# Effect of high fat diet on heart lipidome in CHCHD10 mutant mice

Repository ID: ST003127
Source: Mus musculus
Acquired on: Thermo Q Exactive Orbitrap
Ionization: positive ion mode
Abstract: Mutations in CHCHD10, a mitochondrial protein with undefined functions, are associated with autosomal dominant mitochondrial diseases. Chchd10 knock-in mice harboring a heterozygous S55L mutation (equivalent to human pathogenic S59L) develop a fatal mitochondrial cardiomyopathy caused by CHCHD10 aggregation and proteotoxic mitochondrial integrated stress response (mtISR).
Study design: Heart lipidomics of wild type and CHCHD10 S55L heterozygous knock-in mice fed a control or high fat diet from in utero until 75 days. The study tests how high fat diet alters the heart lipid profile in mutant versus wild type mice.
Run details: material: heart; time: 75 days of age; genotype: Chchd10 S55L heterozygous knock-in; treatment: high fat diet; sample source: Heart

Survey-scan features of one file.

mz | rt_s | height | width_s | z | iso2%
933.545 | 974 | 4.1e6 | 10 | 1 | 18
870.537 | 974 | 3.3e6 | 12 | 1 | -
762.502 | 974 | 3.1e6 | 13 | 1 | -
765.562 | 974 | 1.6e6 | 12 | - | -
776.581 | 974 | 7.2e5 | 8 | - | -
850.606 | 974 | 6.6e5 | 8 | - | -
716.559 | 974 | 5.3e5 | 7 | - | -
890.523 | 974 | 5.2e5 | 7 | - | -
766.527 | 974 | 4.8e5 | 7 | - | -
922.582 | 975 | 1.3e6 | 9 | 1 | -
864.619 | 975 | 1.2e6 | 16 | 1 | -
939.541 | 975 | 9.6e5 | 6 | 1 | -
778.478 | 975 | 6.7e5 | 6 | - | -
955.525 | 975 | 6.4e5 | 7 | - | -
897.540 | 975 | 5.6e5 | 3 | - | -
826.595 | 975 | 4.3e5 | 10 | - | -
803.601 | 975 | 4.0e5 | 6 | - | -
445.367 | 975 | 3.7e5 | 15 | - | -
531.408 | 976 | 1.8e6 | 25 | - | -
841.557 | 976 | 1.0e6 | 12 | 2 | -
696.494 | 976 | 5.2e5 | 9 | - | -
794.509 | 977 | 4.7e6 | 9 | 1 | 17
778.574 | 977 | 2.4e6 | 12 | 1 | -
913.527 | 977 | 2.2e6 | 10 | 1 | -
810.478 | 977 | 7.2e5 | 7 | 1 | -
949.511 | 977 | 6.0e5 | 10 | - | -
778.538 | 977 | 5.1e5 | 7 | - | -
816.487 | 977 | 4.3e5 | 7 | - | -
714.508 | 978 | 8.2e5 | 12 | - | -
388.342 | 978 | 6.4e5 | 20 | - | -
553.389 | 978 | 3.7e5 | 6 | - | -
792.590 | 979 | 5.0e6 | 12 | 1 | 9
884.611 | 979 | 1.3e6 | 16 | 1 | -
777.055 | 979 | 6.8e5 | 6 | 2 | -
391.284 | 979 | 6.7e5 | 19 | - | -
814.572 | 979 | 2.9e5 | 5 | - | -
1180.335 | 979 | 2.6e5 | 6 | - | -
742.530 | 981 | 4.4e6 | 21 | 1 | -
728.518 | 981 | 3.8e6 | 9 | 1 | 17
744.494 | 981 | 1.1e6 | 7 | 1 | -
1128.838 | 981 | 7.1e5 | 6 | - | -
768.548 | 981 | 3.3e5 | 7 | - | -
718.536 | 981 | 2.8e5 | 7 | - | -
726.059 | 982 | 1.2e6 | 7 | - | -
810.533 | 982 | 8.9e5 | 7 | - | -
862.622 | 982 | 5.9e5 | 13 | 1 | -
912.638 | 982 | 4.9e5 | 7 | - | -
805.593 | 982 | 4.5e5 | 14 | - | -
522.597 | 983 | 1.4e6 | 12 | 1 | -
787.525 | 983 | 6.7e5 | 6 | - | -
1076.842 | 983 | 6.2e5 | 6 | 2 | -
722.548 | 983 | 6.2e5 | 9 | 2 | -
786.597 | 983 | 3.3e5 | 12 | - | -
794.566 | 984 | 2.6e6 | 17 | 1 | -
728.567 | 984 | 9.7e5 | 9 | - | -
802.491 | 984 | 4.8e5 | 6 | - | -
816.549 | 984 | 4.7e5 | 6 | - | -
812.542 | 984 | 3.8e5 | 9 | - | -
704.629 | 985 | 1.7e6 | 8 | - | -
804.589 | 985 | 8.4e5 | 12 | - | -
796.584 | 986 | 2.6e6 | 13 | 1 | 20
752.521 | 986 | 9.8e5 | 9 | 1 | -
880.581 | 986 | 7.8e5 | 13 | 1 | -
818.605 | 986 | 7.6e5 | 9 | 1 | -
704.477 | 986 | 6.3e5 | 8 | - | -
532.411 | 988 | 7.4e5 | 20 | - | -
722.512 | 988 | 5.3e5 | 9 | - | -
874.494 | 989 | 2.3e6 | 10 | 1 | -
880.507 | 989 | 1.6e6 | 8 | 1 | -
937.666 | 989 | 8.4e5 | 12 | - | -
752.557 | 990 | 1.2e6 | 10 | - | -
372.319 | 990 | 1.1e6 | 36 | - | -
837.463 | 990 | 8.8e5 | 6 | - | -
754.534 | 990 | 7.9e5 | 12 | - | -
429.372 | 990 | 6.3e5 | 7 | - | -
766.573 | 991 | 3.9e6 | 12 | - | -
753.561 | 991 | 9.8e5 | 3 | - | -
760.626 | 992 | 2.4e6 | 10 | 1 | -
577.518 | 992 | 2.2e6 | 11 | - | -
746.513 | 993 | 3.6e6 | 10 | 1 | -
767.575 | 994 | 1.8e6 | 14 | - | -
740.557 | 994 | 7.0e5 | 12 | - | -
820.522 | 996 | 4.7e6 | 9 | 1 | -
578.520 | 996 | 1.1e6 | 7 | - | -
850.560 | 998 | 3.5e6 | 10 | 1 | -
603.292 | 1001 | 1.5e6 | 13 | - | -
974.667 | 1001 | 1.2e6 | 10 | 1 | -
645.544 | 1003 | 3.3e6 | 13 | - | -
341.305 | 1004 | 4.6e6 | 10 | 1 | -
988.682 | 1004 | 2.6e6 | 10 | 1 | -
583.324 | 1004 | 2.1e6 | 11 | - | -
361.273 | 1004 | 1.1e6 | 9 | - | -
908.602 | 1005 | 3.1e6 | 10 | - | -
830.566 | 1006 | 5.1e6 | 14 | 1 | -
809.665 | 1006 | 4.3e6 | 11 | - | -
865.642 | 1006 | 1.7e6 | 11 | 1 | -
768.589 | 1006 | 1.4e6 | 11 | - | -
913.579 | 1007 | 3.8e6 | 10 | 1 | -
925.516 | 1007 | 2.3e6 | 16 | 1 | -
734.510 | 1007 | 1.9e6 | 10 | - | -
796.585 | 1007 | 4.3e5 | 5 | - | -
876.573 | 1008 | 3.9e6 | 7 | 1 | -
898.579 | 1008 | 1.8e6 | 6 | - | -
755.606 | 1008 | 5.2e5 | 8 | - | -
861.618 | 1009 | 1.2e6 | 7 | - | -
742.575 | 1009 | 1.2e6 | 7 | - | -
388.342 | 1009 | 8.0e5 | 13 | - | -
884.617 | 1013 | 1.0e6 | 10 | - | -
828.492 | 1014 | 1.4e6 | 8 | - | -
762.527 | 1014 | 1.3e6 | 8 | - | -
758.681 | 1016 | 4.9e6 | 10 | - | -
796.525 | 1017 | 3.9e6 | 21 | 1 | -
774.543 | 1017 | 2.4e6 | 8 | - | -
794.587 | 1019 | 3.2e6 | 13 | - | -
769.564 | 1020 | 1.9e6 | 10 | - | -
759.123 | 1020 | 7.8e5 | 7 | - | -
758.702 | 1021 | 4.4e6 | 8 | - | -
551.503 | 1021 | 1.5e6 | 6 | - | -
722.511 | 1022 | 2.0e6 | 11 | 1 | -
885.546 | 1023 | 2.5e6 | 16 | - | -
847.603 | 1023 | 1.6e6 | 11 | - | -
339.289 | 1023 | 8.4e5 | 9 | - | -
846.598 | 1027 | 2.7e6 | 11 | - | -
772.515 | 1027 | 2.0e6 | 14 | - | -
886.549 | 1027 | 1.7e6 | 13 | - | -
701.234 | 1028 | 1.8e6 | 7 | - | -
834.526 | 1029 | 2.4e6 | 14 | 1 | -
700.232 | 1029 | 1.8e6 | 8 | - | -
771.514 | 1030 | 4.3e6 | 14 | - | -
826.560 | 1030 | 3.8e6 | 10 | 1 | -
717.591 | 1030 | 1.2e6 | 8 | - | -
822.542 | 1031 | 3.1e6 | 12 | 1 | 24
907.593 | 1031 | 1.4e6 | 7 | - | -
862.620 | 1031 | 1.0e6 | 5 | - | -
858.596 | 1031 | 9.7e5 | 8 | - | -
734.562 | 1031 | 8.4e5 | 6 | - | -
909.544 | 1033 | 2.1e6 | 10 | 1 | -
727.573 | 1033 | 2.0e6 | 6 | - | -
804.549 | 1033 | 1.5e6 | 15 | 1 | -
842.638 | 1033 | 8.0e5 | 12 | - | -
706.542 | 1033 | 5.8e5 | 14 | - | -
856.585 | 1035 | 1.1e6 | 6 | 1 | -
724.528 | 1036 | 1.6e6 | 13 | 1 | -
690.507 | 1036 | 1.1e6 | 9 | - | -
391.284 | 1036 | 1.0e6 | 8 | - | -
814.571 | 1037 | 5.3e6 | 9 | 1 | -
531.407 | 1037 | 2.2e6 | 44 | - | -
778.476 | 1037 | 1.2e6 | 7 | - | -
599.503 | 1038 | 4.3e6 | 9 | 1 | -
668.619 | 1038 | 1.6e6 | 6 | 1 | -
774.543 | 1038 | 1.1e6 | 6 | - | -
841.641 | 1038 | 8.4e5 | 6 | - | -
641.303 | 1038 | 7.6e5 | 10 | - | -
820.547 | 1039 | 3.3e6 | 12 | 1 | -
846.541 | 1039 | 1.6e6 | 9 | - | -
852.573 | 1039 | 9.7e5 | 5 | - | -
605.540 | 1040 | 2.7e6 | 20 | - | -
700.571 | 1040 | 1.8e6 | 9 | - | -
690.543 | 1040 | 1.3e6 | 14 | - | -
499.521 | 1042 | 9.5e5 | 8 | - | -
603.510 | 1042 | 5.3e5 | 12 | - | -
867.656 | 1043 | 1.9e6 | 10 | - | -
778.535 | 1043 | 1.6e6 | 13 | - | -
804.494 | 1043 | 1.5e6 | 10 | 1 | -
749.616 | 1044 | 3.8e6 | 13 | 1 | -
847.543 | 1044 | 9.7e5 | 10 | - | -
701.575 | 1044 | 8.9e5 | 9 | - | -
385.346 | 1044 | 7.0e5 | 9 | - | -
653.550 | 1045 | 3.3e6 | 11 | - | -
913.577 | 1045 | 1.8e6 | 12 | - | -
930.605 | 1046 | 4.5e6 | 9 | 1 | 24
785.512 | 1046 | 2.2e6 | 8 | - | -
784.681 | 1046 | 1.5e6 | 14 | - | -
850.557 | 1046 | 1.4e6 | 10 | - | -
751.600 | 1046 | 1.4e6 | 6 | - | -
647.559 | 1047 | 8.1e5 | 3 | - | -
878.589 | 1047 | 7.7e5 | 9 | - | -
775.593 | 1048 | 3.7e6 | 13 | 1 | -
654.552 | 1048 | 1.6e6 | 10 | - | -
914.581 | 1048 | 8.9e5 | 10 | - | -
934.634 | 1048 | 7.8e5 | 9 | - | -
838.613 | 1048 | 6.1e5 | 8 | - | -
927.534 | 1050 | 1.2e6 | 7 | - | -
851.563 | 1050 | 9.6e5 | 7 | - | -
492.477 | 1050 | 8.3e5 | 10 | - | -
868.602 | 1050 | 3.2e5 | 12 | - | -
736.529 | 1050 | 3.1e5 | 10 | - | -
716.556 | 1051 | 1.5e6 | 7 | - | -
532.411 | 1051 | 1.2e6 | 22 | - | -
731.605 | 1051 | 7.1e5 | 10 | - | -
823.544 | 1051 | 4.9e5 | 10 | - | -
804.528 | 1052 | 1.1e6 | 8 | - | -
856.574 | 1052 | 1.0e6 | 17 | - | -
814.536 | 1052 | 5.3e5 | 9 | - | -
766.631 | 1053 | 2.4e6 | 9 | 1 | -
818.568 | 1053 | 1.8e6 | 15 | 1 | -
576.571 | 1053 | 1.2e6 | 8 | 1 | -
918.686 | 1053 | 1.2e6 | 6 | - | -
651.534 | 1053 | 7.6e5 | 17 | - | -
864.570 | 1053 | 6.3e5 | 16 | - | -
804.588 | 1054 | 5.0e6 | 12 | 1 | -
814.571 | 1054 | 2.9e6 | 9 | - | -
792.665 | 1054 | 2.0e6 | 13 | - | -
1191.772 | 1054 | 1.1e6 | 7 | 1 | -
738.619 | 1054 | 1.0e6 | 7 | - | -
341.305 | 1054 | 5.8e5 | 9 | - | -
738.505 | 1055 | 4.7e6 | 9 | 1 | -
844.619 | 1055 | 7.2e5 | 7 | - | -
742.573 | 1055 | 5.2e5 | 8 | - | -
445.367 | 1055 | 2.8e5 | 10 | - | -
575.503 | 1057 | 4.2e6 | 10 | 1 | -
774.590 | 1057 | 3.0e6 | 12 | - | -
641.550 | 1057 | 8.5e5 | 9 | - | -
754.477 | 1057 | 8.4e5 | 5 | - | -
817.642 | 1057 | 8.3e5 | 7 | - | -
918.606 | 1057 | 7.7e5 | 9 | - | -
339.289 | 1057 | 5.8e5 | 7 | - | -
692.559 | 1058 | 5.0e6 | 9 | 1 | 12
882.584 | 1058 | 9.8e5 | 8 | - | -
758.497 | 1058 | 9.0e5 | 5 | - | -
762.543 | 1058 | 7.0e5 | 10 | - | -
594.582 | 1058 | 6.2e5 | 10 | - | -
780.586 | 1058 | 5.6e5 | 9 | - | -
749.474 | 1059 | 2.0e6 | 11 | - | -
820.580 | 1059 | 1.6e6 | 16 | - | -
733.556 | 1059 | 1.4e6 | 14 | - | -
848.614 | 1059 | 8.1e5 | 8 | - | -
526.293 | 1060 | 2.5e6 | 13 | 1 | -
364.261 | 1060 | 1.4e6 | 10 | - | -
730.523 | 1060 | 7.3e5 | 13 | - | -
769.623 | 1060 | 3.6e5 | 9 | - | -
842.569 | 1060 | 3.4e5 | 9 | - | -
786.482 | 1061 | 3.7e6 | 13 | 1 | 22
849.647 | 1061 | 3.5e6 | 11 | 1 | 10
749.460 | 1061 | 3.2e6 | 11 | - | -
385.273 | 1061 | 3.1e6 | 13 | 1 | -
537.507 | 1061 | 1.6e6 | 9 | - | -
749.440 | 1061 | 1.3e6 | 9 | - | -
518.493 | 1062 | 4.5e6 | 10 | 1 | -
536.504 | 1062 | 2.7e6 | 10 | - | -
886.630 | 1062 | 2.5e6 | 18 | 1 | 22
804.552 | 1062 | 1.8e6 | 10 | 1 | -
805.642 | 1062 | 1.1e6 | 8 | 1 | -
372.319 | 1062 | 1.0e6 | 8 | - | -
843.657 | 1062 | 7.7e5 | 7 | - | -
883.587 | 1062 | 5.8e5 | 8 | - | -
754.541 | 1062 | 5.3e5 | 14 | - | -
601.519 | 1063 | 4.2e6 | 11 | 1 | -
508.282 | 1063 | 2.7e6 | 13 | - | -
429.373 | 1063 | 9.0e5 | 15 | - | -
654.552 | 1063 | 5.5e5 | 13 | - | -
861.546 | 1065 | 8.1e5 | 8 | - | -
388.342 | 1065 | 7.2e5 | 11 | - | -
390.276 | 1066 | 6.9e5 | 7 | - | -
633.523 | 1067 | 3.4e6 | 9 | 1 | -
807.637 | 1067 | 2.5e6 | 9 | 1 | -
852.575 | 1067 | 7.9e5 | 6 | - | -
780.491 | 1067 | 7.6e5 | 8 | - | -
718.572 | 1068 | 3.4e6 | 14 | 1 | 14
812.501 | 1068 | 3.4e6 | 8 | 1 | -
875.662 | 1068 | 1.5e6 | 9 | 1 | -
860.541 | 1069 | 1.1e6 | 16 | - | -
780.634 | 1069 | 8.9e5 | 8 | - | -
591.534 | 1074 | 2.4e6 | 10 | - | -
834.753 | 1075 | 4.4e6 | 13 | - | -
845.589 | 1075 | 1.6e6 | 15 | - | -
436.777 | 1075 | 9.6e5 | 11 | - | -
800.556 | 1079 | 3.2e6 | 9 | 1 | -
835.239 | 1079 | 1.6e6 | 5 | - | -
789.521 | 1079 | 1.6e6 | 10 | - | -
780.592 | 1082 | 2.3e6 | 14 | 1 | -
631.557 | 1082 | 2.0e6 | 11 | - | -
603.535 | 1083 | 9.5e5 | 14 | - | -
570.547 | 1084 | 2.7e6 | 8 | 1 | -
733.547 | 1084 | 2.4e6 | 9 | - | -
859.590 | 1084 | 1.4e6 | 8 | - | -
788.516 | 1084 | 1.2e6 | 6 | - | -
651.533 | 1084 | 1.1e6 | 7 | - | -
833.585 | 1084 | 9.9e5 | 6 | - | -
796.526 | 1085 | 1.0e6 | 6 | - | -
577.519 | 1085 | 8.0e5 | 14 | - | -
391.284 | 1085 | 7.7e5 | 15 | - | -
814.533 | 1086 | 1.8e6 | 5 | - | -
807.572 | 1086 | 1.4e6 | 13 | - | -
848.612 | 1088 | 1.4e6 | 3 | - | -
797.586 | 1088 | 1.1e6 | 5 | - | -
730.540 | 1088 | 9.3e5 | 7 | - | -
806.604 | 1089 | 4.7e6 | 9 | 1 | -
361.273 | 1089 | 1.1e6 | 6 | - | -
791.574 | 1089 | 9.7e5 | 13 | - | -
886.629 | 1089 | 9.4e5 | 6 | - | -
719.604 | 1089 | 7.9e5 | 5 | - | -
717.590 | 1089 | 6.8e5 | 8 | - | -
862.631 | 1090 | 4.9e6 | 10 | 1 | 31
762.540 | 1090 | 2.9e6 | 13 | 1 | -
583.508 | 1090 | 2.9e6 | 10 | 1 | -
531.407 | 1090 | 1.5e6 | 12 | - | -
744.546 | 1090 | 1.3e6 | 7 | - | -
484.282 | 1090 | 1.2e6 | 9 | - | -
862.556 | 1090 | 1.1e6 | 9 | - | -
502.292 | 1090 | 9.8e5 | 7 | - | -
896.600 | 1092 | 5.4e6 | 9 | 1 | -
780.553 | 1092 | 2.2e6 | 11 | 1 | -
814.558 | 1092 | 2.0e6 | 7 | - | -
364.261 | 1092 | 1.0e6 | 6 | - | -
890.654 | 1093 | 2.3e6 | 7 | 1 | -
609.524 | 1093 | 1.8e6 | 8 | - | -
798.542 | 1096 | 3.6e6 | 10 | - | -
864.573 | 1096 | 1.5e6 | 8 | - | -
818.568 | 1096 | 1.3e6 | 7 | - | -
865.579 | 1097 | 4.6e6 | 10 | 1 | -
780.589 | 1097 | 4.2e6 | 7 | - | -
753.587 | 1097 | 3.1e6 | 7 | - | -
495.526 | 1097 | 2.0e6 | 6 | - | -
820.583 | 1097 | 1.9e6 | 6 | - | -
882.607 | 1098 | 3.5e6 | 11 | 1 | -
530.541 | 1098 | 2.1e6 | 8 | - | -
512.530 | 1099 | 5.6e6 | 9 | - | -
734.612 | 1101 | 5.6e6 | 7 | - | -
821.588 | 1102 | 1.3e6 | 11 | - | -
840.626 | 1104 | 4.0e6 | 11 | - | -
900.593 | 1105 | 5.2e6 | 8 | 1 | -
848.556 | 1105 | 3.5e6 | 9 | 1 | -
821.624 | 1106 | 3.8e6 | 17 | - | -
371.316 | 1106 | 3.7e6 | 7 | - | -
631.565 | 1107 | 3.1e6 | 9 | - | -
909.623 | 1107 | 2.3e6 | 7 | - | -
783.638 | 1109 | 5.2e6 | 10 | 1 | -
771.609 | 1109 | 3.0e6 | 7 | - | -
369.351 | 1109 | 1.8e6 | 13 | - | -
908.621 | 1110 | 2.9e6 | 11 | - | -
830.507 | 1112 | 2.0e6 | 6 | - | -
383.331 | 1112 | 2.0e6 | 7 | - | -
863.634 | 1112 | 1.6e6 | 9 | - | -
893.672 | 1113 | 5.1e6 | 10 | - | -
809.649 | 1114 | 3.7e6 | 8 | - | -
606.553 | 1117 | 3.5e6 | 13 | - | -
786.015 | 1117 | 2.2e6 | 8 | - | -
579.534 | 1118 | 2.6e6 | 6 | - | -
1190.886 | 1123 | 2.6e6 | 7 | - | -
692.521 | 1125 | 4.4e6 | 8 | 1 | -
728.556 | 1125 | 3.6e6 | 10 | - | -
781.559 | 1125 | 2.9e6 | 7 | - | -
798.596 | 1125 | 2.3e6 | 8 | - | -
775.545 | 1127 | 1.4e6 | 9 | - | -
780.550 | 1128 | 2.8e6 | 8 | - | -
772.524 | 1128 | 2.4e6 | 6 | - | -
725.528 | 1128 | 1.3e6 | 18 | - | -
832.583 | 1129 | 2.5e6 | 9 | - | -
577.519 | 1129 | 1.9e6 | 6 | - | -
513.537 | 1129 | 1.8e6 | 9 | - | -
766.535 | 1129 | 1.5e6 | 5 | - | -
740.522 | 1129 | 1.1e6 | 5 | - | -
785.586 | 1129 | 1.0e6 | 9 | - | -
782.569 | 1130 | 2.9e6 | 13 | 1 | -
809.649 | 1131 | 3.1e6 | 11 | - | -
631.566 | 1131 | 2.2e6 | 9 | - | -
736.575 | 1132 | 2.4e6 | 11 | - | -
806.510 | 1133 | 3.9e6 | 8 | 1 | -
855.657 | 1135 | 2.6e6 | 13 | 1 | -
550.628 | 1135 | 1.6e6 | 13 | - | -
341.305 | 1135 | 1.4e6 | 7 | - | -
820.581 | 1136 | 8.6e5 | 11 | - | -
653.550 | 1137 | 3.3e6 | 6 | - | -
871.680 | 1138 | 1.7e6 | 6 | - | -
764.560 | 1139 | 3.3e6 | 9 | 1 | -
791.612 | 1139 | 2.7e6 | 10 | - | -
728.602 | 1139 | 2.3e6 | 8 | 1 | -
772.584 | 1141 | 5.1e6 | 11 | 1 | -
858.597 | 1141 | 3.2e6 | 16 | 1 | -
778.650 | 1141 | 1.2e6 | 10 | - | -
742.538 | 1141 | 5.9e5 | 18 | - | -
850.573 | 1143 | 2.3e6 | 7 | 1 | -
669.333 | 1143 | 1.4e6 | 6 | - | -
840.573 | 1144 | 9.5e5 | 14 | - | -
808.582 | 1145 | 5.0e6 | 26 | - | -
647.503 | 1145 | 1.6e6 | 10 | - | -
832.583 | 1145 | 1.3e6 | 7 | - | -
850.629 | 1147 | 4.9e6 | 11 | 1 | -
651.537 | 1147 | 4.6e5 | 10 | - | -
785.654 | 1147 | 4.0e5 | 6 | - | -
797.655 | 1148 | 3.5e6 | 9 | 1 | -
502.498 | 1148 | 8.6e5 | 10 | - | -
388.342 | 1148 | 4.9e5 | 8 | - | -
845.675 | 1149 | 4.2e6 | 10 | 1 | -
829.678 | 1149 | 4.2e6 | 10 | 1 | -
782.511 | 1149 | 2.3e6 | 11 | 1 | -
790.562 | 1149 | 1.1e6 | 16 | - | -
560.502 | 1149 | 9.5e5 | 10 | - | -
831.656 | 1151 | 1.9e6 | 10 | 1 | -
766.572 | 1151 | 1.5e6 | 22 | - | -
611.540 | 1151 | 1.1e6 | 8 | - | -
708.557 | 1151 | 5.7e5 | 6 | - | -
877.677 | 1152 | 3.2e6 | 10 | 1 | -
508.282 | 1152 | 2.9e6 | 8 | 1 | -
526.292 | 1152 | 2.2e6 | 11 | - | -
392.292 | 1153 | 1.4e6 | 8 | - | -
775.546 | 1153 | 1.2e6 | 11 | - | -
755.567 | 1154 | 3.4e6 | 9 | - | -
385.273 | 1154 | 2.1e6 | 10 | 1 | -
